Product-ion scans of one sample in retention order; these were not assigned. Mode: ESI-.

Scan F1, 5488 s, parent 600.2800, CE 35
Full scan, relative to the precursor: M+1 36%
strong (>30%): 585.4954 582.4408 581.5950 564.1517 554.4737
medium (5-30%): 579.6081 571.3881 568.7414 556.3452 539.3017 526.3356 517.0578 514.7548 500.4791 472.5302 382.1152 347.2479 295.3481

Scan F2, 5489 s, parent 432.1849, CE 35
strong (>30%): 388.1787
medium (5-30%): 282.1547 168.9514
weak (<5%): 413.3517 356.2671 281.2146 169.9880

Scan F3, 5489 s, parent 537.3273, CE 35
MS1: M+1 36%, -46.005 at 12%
strong (>30%): 491.1754
medium (5-30%): 527.9857 521.1876 508.8412 493.4089 469.4180
weak (<5%): 519.3290 518.3902 516.2357 505.8222 494.3379 481.5073 479.8009 450.4200 409.2619 349.2038 307.1897 162.8728

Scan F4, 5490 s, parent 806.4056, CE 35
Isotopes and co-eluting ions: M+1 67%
strong (>30%): 788.3849 762.3945 760.6592 759.7819 728.5408
medium (5-30%): 791.1790 759.1533 743.7974 734.1955 714.0201 710.3232 653.4911 649.4868 609.1185 548.2319 442.1258 341.2040 306.2199

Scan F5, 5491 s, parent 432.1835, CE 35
strong (>30%): 388.2825
medium (5-30%): 282.0151 168.9571
weak (<5%): 281.0520

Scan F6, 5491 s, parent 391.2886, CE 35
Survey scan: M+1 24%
strong (>30%): 373.3059 345.2299
medium (5-30%): 374.4043 355.0660 327.3954
weak (<5%): 371.3330 347.2863 345.9097 337.3639 329.3232 305.2158

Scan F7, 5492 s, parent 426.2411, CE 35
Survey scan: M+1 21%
strong (>30%): 286.2268 243.2767
medium (5-30%): 407.4507 382.1552 287.2367
weak (<5%): 408.2538 389.6751 383.1244 380.2999 273.1109 260.7535

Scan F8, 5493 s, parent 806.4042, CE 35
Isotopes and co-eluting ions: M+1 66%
strong (>30%): 788.4025 762.4509 760.4235 759.4510 728.3839
medium (5-30%): 719.7231 712.7036 710.9975 710.3831 666.3301 548.3454 502.3571 499.4238 415.3434 374.3051 306.2031
weak (<5%): 678.8090 584.0648

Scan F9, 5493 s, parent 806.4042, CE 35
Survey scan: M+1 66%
strong (>30%): 789.1203 763.3595 761.4952 760.3995 635.5305
medium (5-30%): 779.5428 743.5836 730.8884 729.3267 613.4797 609.8167 589.6071 552.4258 549.2400 535.3961 525.6721 510.5482 313.2714

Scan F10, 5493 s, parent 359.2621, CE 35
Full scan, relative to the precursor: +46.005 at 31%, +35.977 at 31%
strong (>30%): 341.2859
weak (<5%): 343.1851

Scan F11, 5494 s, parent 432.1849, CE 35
strong (>30%): 388.1887
weak (<5%): 356.3113 282.0508 169.9831 168.9870

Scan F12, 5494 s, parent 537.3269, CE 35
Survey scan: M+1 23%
strong (>30%): 491.1486
medium (5-30%): 520.2425 519.3250 499.3822 493.2415 492.0413 467.3624 465.3734 455.1564 409.3663 401.9741 386.2238 359.2209 358.3231 312.0859 291.8664 267.0682 253.2781

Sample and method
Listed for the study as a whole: Petroselinum crispum, blank sample
MS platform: LTQ-FT (Thermo Fisher Scientific)
This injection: tissue: root; cultivar: Paramount; treatment: cultivation shelf grown; organism: Petroselinum crispum
Project: LC-MS analysis of parsley
